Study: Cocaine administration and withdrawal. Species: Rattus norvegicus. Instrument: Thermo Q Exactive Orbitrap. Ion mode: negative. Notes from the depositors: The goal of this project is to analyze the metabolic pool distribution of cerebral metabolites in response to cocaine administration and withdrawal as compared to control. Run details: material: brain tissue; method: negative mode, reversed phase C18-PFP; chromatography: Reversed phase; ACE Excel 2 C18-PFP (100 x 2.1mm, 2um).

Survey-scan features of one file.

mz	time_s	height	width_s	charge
680.4	241	7.9e3	1	-
309.3	241	6.0e3	2	-
574.5	242	1.3e4	2	-
940.7	242	1.1e4	4	1
313.2	242	1.0e4	2	-
791.5	242	9.8e3	2	-
767.2	242	9.2e3	4	-
930.5	242	8.8e3	2	1
806.7	242	6.2e3	3	-
939.7	242	5.8e3	4	-
442.3	243	1.7e4	2	1
332.2	243	1.6e4	2	1
606.4	243	6.7e3	3	-
669.2	243	6.0e3	3	-
720.2	243	7.1e3	2	-
909.7	244	8.4e3	3	1
317.1	244	7.5e3	2	-
253.1	244	1.1e4	2	-
228.9	244	6.4e3	3	-
155.2	245	1.4e4	2	-
413.3	245	7.3e3	3	-
410.2	245	3.2e4	2	1
920.6	245	6.5e3	2	-
271.2	246	2.3e4	2	-
614.9	246	9.4e3	3	-
637.1	246	7.6e3	3	-
828.4	246	1.1e4	3	1
531.3	247	3.4e4	3	1
828.7	247	1.4e4	3	-
321.2	247	1.2e4	2	-
274.1	247	4.7e4	2	1
593.0	247	1.4e4	2	-
145.0	247	1.2e4	5	-
143.1	247	9.8e3	6	-
761.9	247	9.8e3	2	-
974.7	247	9.3e3	4	-
552.5	247	9.3e3	4	-
571.2	247	7.0e3	3	-
442.3	247	1.3e4	2	-
296.6	247	1.3e4	2	-
